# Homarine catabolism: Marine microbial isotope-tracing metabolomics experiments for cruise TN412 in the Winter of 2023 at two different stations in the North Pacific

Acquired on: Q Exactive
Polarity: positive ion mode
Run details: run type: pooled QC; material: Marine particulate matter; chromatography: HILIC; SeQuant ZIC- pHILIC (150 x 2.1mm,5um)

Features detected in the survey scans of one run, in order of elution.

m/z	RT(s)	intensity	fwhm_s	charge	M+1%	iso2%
239.149	312	4.0e4	9	-	-	-
217.089	313	3.8e4	141	-	-	-
73.065	314	3.2e4	81	-	-	-
258.170	315	6.6e4	31	-	-	-
226.053	316	3.5e4	36	-	-	-
199.181	316	3.2e4	6	-	-	-
292.014	319	1.7e5	290	-	-	-
313.996	319	7.2e4	99	-	-	-
96.045	319	6.7e4	17	-	-	-
223.977	320	2.5e5	497	-	-	-
386.042	320	9.7e4	16	-	-	-
336.326	320	6.7e4	219	-	-	-
291.105	320	4.3e4	79	-	-	-
174.113	320	3.7e4	28	-	-	-
119.036	320	3.6e4	13	-	-	-
137.059	321	2.8e5	18	-	-	-
113.110	321	2.3e5	413	-	-	-
152.047	323	3.5e4	85	-	-	-
251.991	324	2.5e5	425	-	-	-
294.952	324	2.3e5	275	-	-	-
146.064	324	4.0e4	19	-	-	-
103.087	325	2.4e5	4	-	-	-
147.113	325	9.6e4	15	-	-	-
87.092	325	8.3e4	7	-	-	-
126.103	325	6.3e4	9	-	-	-
137.065	327	1.8e5	7	-	-	-
198.080	327	1.1e5	17	-	-	-
112.421	327	4.9e4	18	-	-	-
77.039	327	4.4e4	74	-	-	-
158.154	328	3.3e4	56	-	-	-
67.042	329	3.4e4	20	-	-	-
114.128	332	3.5e4	31	-	-	-
158.081	335	4.0e4	69	-	-	-
89.071	337	3.3e5	4	-	-	-
209.103	337	3.1e5	4	-	-	-
111.056	337	3.1e5	4	-	-	-
233.114	337	3.0e5	5	-	-	-
74.061	337	3.0e5	223	1	5	-
195.124	337	2.8e5	4	-	-	-
100.051	337	2.8e5	5	-	-	-
99.092	337	2.4e5	4	-	-	-
116.082	337	2.4e5	10	-	-	-
123.056	337	2.4e5	4	-	-	-
87.056	337	2.3e5	4	-	-	-
103.087	337	2.3e5	4	-	-	-
195.088	337	2.2e5	4	-	-	-
144.077	337	1.8e5	5	-	-	-
219.135	337	1.8e5	5	-	-	-
141.066	337	1.7e5	5	-	-	-
107.061	337	1.7e5	6	-	-	-
81.045	337	1.6e5	188	-	-	-
228.124	337	1.6e5	4	-	-	-
85.040	337	1.5e5	5	-	-	-
262.142	337	1.5e5	5	-	-	-
94.046	337	1.5e5	39	-	-	-
100.040	337	1.3e5	4	-	-	-
129.066	337	1.2e5	5	-	-	-
100.087	337	1.2e5	5	-	-	-
60.045	337	1.1e5	5	-	-	-
111.067	337	1.1e5	4	-	-	-
217.108	337	1.1e5	4	-	-	-
257.150	337	1.0e5	5	-	-	-
141.102	337	9.4e4	5	-	-	-
69.045	337	8.8e4	5	-	-	-
279.158	337	8.8e4	9	-	-	-
72.045	337	8.3e4	5	-	-	-
96.081	337	8.3e4	55	-	-	-
93.045	337	7.8e4	6	-	-	-
82.066	337	7.7e4	4	-	-	-
316.188	337	6.9e4	12	-	-	-
268.140	337	5.8e4	5	-	-	-
170.129	337	5.5e4	5	-	-	-
151.098	341	1.0e5	7	-	-	-
82.538	342	3.7e4	26	-	-	-
212.074	343	7.8e4	13	-	-	-
112.421	343	3.9e4	16	-	-	-
310.310	344	3.8e4	165	-	-	-
191.070	344	3.8e4	23	-	-	-
234.185	346	6.5e4	62	-	-	-
172.884	346	3.2e4	10	-	-	-
112.200	347	3.6e4	54	-	-	-
98.097	348	2.2e5	48	-	-	-
81.045	349	9.1e4	6	-	-	-
62.061	350	3.1e5	90	-	-	-
399.109	350	3.9e4	13	-	-	-
140.082	353	2.0e5	4	-	-	-
137.082	353	1.8e5	4	-	-	-
136.087	353	1.4e5	4	-	-	-
163.098	353	1.0e5	6	-	-	-
151.098	353	9.5e4	4	-	-	-
154.098	353	8.8e4	14	-	-	-
179.093	353	8.5e4	5	-	-	-
167.093	353	8.5e4	7	-	-	-
123.067	353	8.2e4	6	-	-	-
149.082	353	7.5e4	6	-	-	-
139.098	353	7.0e4	7	-	-	-
152.082	353	6.9e4	16	-	-	-
99.067	353	6.8e4	6	-	-	-
126.103	353	6.5e4	13	-	-	-
138.103	353	6.0e4	15	-	-	-
142.097	353	5.8e4	7	-	-	-
112.051	353	5.7e4	6	-	-	-
181.108	353	5.3e4	8	-	-	-
148.087	353	5.0e4	10	-	-	-
168.069	353	4.5e4	6	-	-	-
96.056	353	4.3e4	16	-	-	-
195.088	353	3.4e4	29	-	-	-
139.087	353	3.2e4	19	-	-	-
95.025	353	9.7e4	254	-	-	-
171.138	353	3.9e4	176	-	-	-
489.010	354	5.0e4	17	-	-	-
240.142	355	1.7e5	161	-	-	-
161.096	355	8.0e4	213	-	-	-
159.030	355	3.5e4	55	-	-	-
107.967	356	2.5e5	17	-	-	-
277.922	356	9.4e4	13	-	-	-
447.877	356	4.5e4	8	-	-	-
157.097	356	3.2e4	27	-	-	-
88.076	357	3.6e5	110	1	6	-
220.133	357	9.1e4	153	-	-	-
144.069	357	8.0e4	5	-	-	-
362.899	357	7.0e4	13	-	-	-
112.421	358	5.2e4	6	-	-	-
339.345	359	3.2e5	365	-	-	-
156.049	359	4.7e4	4	-	-	-
313.176	360	1.2e5	189	-	-	-
192.944	360	9.0e4	16	-	-	-
172.097	360	4.5e4	18	-	-	-
366.373	360	3.9e4	8	-	-	-
99.092	360	3.3e4	15	-	-	-
93.070	361	1.7e5	136	-	-	-
94.046	361	1.3e5	13	-	-	-
319.055	361	1.3e5	20	-	-	-
103.087	362	2.2e5	4	-	-	-
119.082	363	1.6e5	5	-	-	-
404.032	363	1.1e5	16	-	-	-
112.050	363	4.8e4	11	-	-	-
492.324	363	4.5e4	30	-	-	-
199.111	363	3.9e4	14	-	-	-
256.263	363	2.3e5	319	-	-	-
196.083	363	1.5e5	22	-	-	-
107.071	363	4.5e4	75	-	-	-
230.140	364	3.8e4	31	-	-	-
105.067	364	3.2e4	12	-	-	-
112.175	365	7.9e4	5	-	-	-
365.207	366	5.3e4	40	-	-	-
156.102	366	4.2e4	25	-	-	-
141.114	366	3.2e4	15	-	-	-
116.107	367	1.2e5	48	-	-	-
115.095	367	3.9e4	6	-	-	-
155.057	367	3.5e4	14	-	-	-
199.181	367	3.5e4	15	-	-	-
61.040	368	2.6e5	67	-	-	-
176.035	368	5.7e4	15	-	-	-
213.094	368	3.3e4	8	-	-	-
241.155	369	1.7e5	140	-	-	-
282.030	369	5.1e4	46	-	-	-
313.143	369	4.9e4	49	-	-	-
401.248	369	4.0e4	10	-	-	-
108.081	369	3.2e4	43	-	-	-
215.088	370	3.8e4	8	-	-	-
159.030	370	3.6e4	8	-	-	-
90.092	371	3.2e5	16	-	-	-
82.538	371	3.2e4	5	-	-	-
343.296	373	6.4e4	48	-	-	-
126.092	373	5.3e4	130	-	-	-
112.421	373	4.8e4	10	-	-	-
135.121	373	4.8e4	37	-	-	-
105.045	373	4.2e4	72	-	-	-
96.081	374	8.9e4	82	-	-	-
163.075	374	4.1e4	32	-	-	-
109.102	374	4.1e4	130	-	-	-
112.200	374	3.6e4	39	-	-	-
67.055	374	7.0e4	65	-	-	-
335.157	374	4.3e4	11	-	-	-
256.166	375	7.0e4	98	-	-	-
111.805	375	6.2e4	44	-	-	-
146.535	375	3.7e4	6	-	-	-
140.059	376	3.6e4	8	-	-	-
256.059	377	4.7e4	73	-	-	-
227.201	377	4.6e4	24	-	-	-
223.096	377	4.4e4	98	-	-	-
89.108	378	4.4e4	62	-	-	-
157.097	378	3.3e4	8	-	-	-
94.066	379	1.3e5	26	-	-	-
139.052	379	1.0e5	17	-	-	-
193.134	379	8.5e4	62	-	-	-
84.048	379	5.5e4	17	-	-	-
334.944	379	5.2e4	17	-	-	-
64.016	379	4.4e4	31	-	-	-
112.062	379	4.1e4	24	-	-	-
112.024	379	3.7e4	70	-	-	-
101.083	380	3.4e5	20	-	-	-
204.129	380	2.6e5	19	-	-	-
94.046	380	1.5e5	28	-	-	-
141.059	380	9.2e4	18	-	-	-
125.074	380	4.8e4	14	-	-	-
125.090	380	3.5e4	16	-	-	-
142.062	381	2.8e5	21	-	-	-
143.072	381	1.6e5	21	-	-	-
340.348	381	4.5e4	28	-	-	-
310.310	381	3.5e4	5	-	-	-
72.045	382	4.1e4	16	-	-	-
213.093	382	4.1e4	9	-	-	-
93.045	382	3.4e4	7	-	-	-
174.022	383	3.0e5	17	-	-	-
148.080	383	2.1e5	19	-	-	-
81.045	383	1.2e5	93	-	-	-
400.244	383	1.0e5	317	-	-	-
203.125	383	6.5e4	22	-	-	-
102.059	383	4.9e4	21	-	-	-
146.535	383	4.2e4	7	-	-	-
115.095	383	3.4e4	11	-	-	-
100.079	384	8.8e4	20	-	-	-
196.004	384	4.7e4	11	-	-	-
335.978	384	4.0e4	26	-	-	-
147.080	384	3.7e4	13	-	-	-
142.069	385	4.7e4	17	-	-	-
215.088	385	4.0e4	7	-	-	-
259.148	385	3.9e4	47	-	-	-
82.538	385	3.3e4	22	-	-	-
62.982	385	1.2e5	49	-	-	-
506.040	385	3.2e4	12	-	-	-
196.108	386	5.0e4	12	-	-	-
166.975	387	4.7e4	67	-	-	-
230.140	387	4.1e4	9	-	-	-
199.169	388	4.8e4	39	-	-	-
316.188	388	4.3e4	44	-	-	-
319.055	388	3.9e4	11	-	-	-
146.117	388	3.6e4	13	-	-	-
140.082	389	3.6e5	4	-	-	-
97.077	389	2.9e5	5	-	-	-
137.082	389	2.3e5	4	-	-	-
87.056	389	1.9e5	4	-	-	-
117.066	389	1.7e5	5	-	-	-
126.066	389	1.7e5	11	-	-	-
151.098	389	1.4e5	5	-	-	-
102.067	389	1.4e5	5	-	-	-
128.082	389	1.2e5	5	-	-	-
152.082	389	1.2e5	5	-	-	-
138.066	389	1.1e5	6	-	-	-
139.098	389	1.0e5	5	-	-	-
179.093	389	9.1e4	5	-	-	-
168.088	389	9.1e4	15	-	-	-
163.098	389	9.0e4	7	-	-	-
115.087	389	8.5e4	6	-	-	-
164.093	389	8.3e4	5	-	-	-
123.067	389	6.3e4	9	-	-	-
99.092	389	6.2e4	9	-	-	-
165.077	389	6.0e4	12	-	-	-
149.082	389	5.7e4	14	-	-	-
150.027	389	5.1e4	11	-	-	-
125.090	389	4.8e4	13	-	-	-
335.158	389	3.7e4	27	-	-	-
97.040	389	3.7e4	66	-	-	-
96.056	389	3.6e4	72	-	-	-
134.071	389	3.4e4	13	-	-	-
82.066	390	4.7e4	5	-	-	-
261.121	391	1.2e5	100	-	-	-
405.200	391	5.4e4	40	-	-	-
115.123	392	5.7e4	106	-	-	-
315.301	392	5.3e4	71	-	-	-
216.095	392	4.8e4	11	-	-	-
334.944	392	3.8e4	13	-	-	-
139.123	392	3.2e4	5	-	-	-
159.030	393	3.7e4	21	-	-	-
189.073	394	7.7e4	17	-	-	-
213.094	394	4.0e4	7	-	-	-
106.065	394	3.5e4	10	-	-	-
67.042	394	3.3e4	26	-	-	-
311.020	395	9.7e4	13	-	-	-
274.122	395	4.0e4	6	-	-	-
118.123	396	2.6e5	17	-	-	-
398.374	396	4.8e4	15	-	-	-
316.285	397	3.2e4	18	-	-	-
137.082	398	1.3e5	5	-	-	-
154.098	398	5.8e4	9	-	-	-
153.077	398	4.6e4	11	-	-	-
112.175	398	3.6e4	19	-	-	-
99.067	398	3.3e4	6	-	-	-
130.159	399	1.8e5	39	-	-	-
85.077	400	2.4e5	7	-	-	-
385.147	400	3.7e4	20	-	-	-
137.046	401	9.0e4	22	-	-	-
248.170	401	6.3e4	93	-	-	-
380.191	402	7.2e4	16	-	-	-
91.051	402	3.6e4	28	-	-	-
112.421	403	3.7e4	8	-	-	-
168.946	404	4.2e4	42	-	-	-
199.181	404	3.2e4	12	-	-	-
193.095	405	1.2e5	93	-	-	-
103.055	406	4.6e4	20	-	-	-
234.918	406	4.6e4	54	-	-	-
191.070	407	3.7e4	18	-	-	-
384.358	408	4.0e4	30	-	-	-
330.264	408	3.4e4	8	-	-	-
143.082	408	3.3e4	14	-	-	-
85.077	409	3.1e5	10	-	-	-
91.055	409	1.8e5	250	1	11	-
200.033	410	5.2e4	17	-	-	-
174.137	411	2.2e5	17	-	-	-
127.073	411	7.9e4	68	-	-	-
203.091	411	3.6e4	17	-	-	-
127.125	411	3.2e4	17	-	-	-
186.113	412	7.5e4	17	-	-	-
142.086	413	8.8e4	119	-	-	-
128.131	414	1.3e5	17	-	-	-
129.066	414	3.4e4	30	-	-	-
167.107	414	3.3e4	17	-	-	-
119.082	416	8.7e4	4	-	-	-
236.073	417	7.1e4	113	-	-	-
213.160	418	3.7e4	22	-	-	-
107.086	418	3.4e4	24	-	-	-
225.207	419	1.3e5	99	-	-	-
192.123	419	7.8e4	24	-	-	-
84.064	419	3.7e4	17	-	-	-
312.041	421	1.9e5	266	-	-	-
62.982	421	9.2e4	81	-	-	-
154.086	422	3.4e4	84	-	-	-
357.098	422	3.2e4	14	-	-	-
86.061	425	3.2e5	127	-	-	-
212.033	425	8.1e4	99	-	-	-
140.959	425	4.6e4	17	-	-	-
173.128	426	3.3e5	18	1	10	-
144.102	426	6.8e4	10	-	-	-
352.047	426	3.5e4	20	-	-	-
112.051	428	1.5e5	7	-	-	-
112.051	431	3.2e5	4	-	-	-
112.421	431	3.6e4	29	-	-	-
138.043	434	8.4e4	17	-	-	-
167.093	435	3.8e4	27	-	-	-
142.098	436	4.0e4	11	-	-	-
159.028	437	1.5e5	16	-	-	-
165.076	437	4.8e4	13	-	-	-
137.082	438	1.1e5	6	-	-	-
138.055	438	9.7e4	5	-	-	-
125.108	438	7.8e4	130	-	-	-
182.103	438	6.2e4	20	-	-	-
154.097	438	4.8e4	12	-	-	-
113.110	439	1.6e5	90	-	-	-
228.098	441	9.9e4	11	-	-	-
212.139	441	5.4e4	12	-	-	-
107.071	441	4.1e4	24	-	-	-
139.123	441	3.5e4	13	-	-	-
187.058	443	5.0e4	10	-	-	-
141.113	443	4.0e4	80	-	-	-
112.175	443	3.4e4	33	-	-	-
113.048	444	3.3e4	16	-	-	-
133.105	447	1.7e5	16	-	-	-
138.055	447	1.2e5	36	-	-	-
144.927	447	4.1e4	61	-	-	-
96.081	448	6.9e4	43	-	-	-
196.064	448	6.6e4	15	-	-	-
354.099	449	3.2e4	33	-	-	-
213.094	450	6.4e4	17	-	-	-
326.056	451	4.4e4	15	-	-	-
77.039	452	3.6e4	61	-	-	-
151.144	452	7.5e4	10	-	-	-
285.144	452	5.8e4	21	-	-	-
365.207	452	3.7e4	18	-	-	-
401.125	454	4.6e4	11	-	-	-
199.169	454	3.3e4	33	-	-	-
77.073	455	4.3e4	17	-	-	-
148.039	455	3.3e4	28	-	-	-
384.109	456	6.7e4	16	-	-	-
191.139	456	4.4e4	18	-	-	-
206.046	456	3.9e4	13	-	-	-
158.101	456	3.6e4	21	-	-	-
163.075	456	3.2e4	37	-	-	-
329.280	457	5.0e4	27	-	-	-
134.033	458	6.5e4	9	-	-	-
144.069	458	4.1e4	35	-	-	-
61.040	459	2.9e5	39	-	-	-
113.048	459	9.7e4	9	-	-	-
206.025	459	3.3e4	36	-	-	-
259.148	459	3.2e4	16	-	-	-
382.082	460	3.8e4	15	-	-	-
133.099	460	3.5e4	16	-	-	-
127.073	461	2.6e5	5	-	-	-
206.139	461	1.9e5	17	-	-	-
195.088	461	1.1e5	5	-	-	-
107.061	461	6.8e4	5	-	-	-
270.148	461	4.7e4	9	-	-	-
226.108	461	3.7e4	44	-	-	-
85.077	462	3.6e5	4	-	-	-
167.093	462	3.6e5	4	-	-	-
86.061	462	3.5e5	68	-	-	-
152.082	462	3.4e5	3	-	-	-
164.093	462	3.2e5	3	-	-	-
175.098	462	3.2e5	3	-	-	-
117.066	462	3.1e5	4	-	-	-
113.071	462	3.0e5	4	-	-	-
125.071	462	2.9e5	4	-	-	-
156.077	462	2.8e5	4	-	-	-
166.098	462	2.7e5	3	-	-	-
138.066	462	2.6e5	3	-	-	-
109.076	462	2.5e5	4	-	-	-
108.056	462	2.5e5	4	-	-	-
111.092	462	2.4e5	5	-	-	-
232.119	462	2.4e5	4	-	-	-
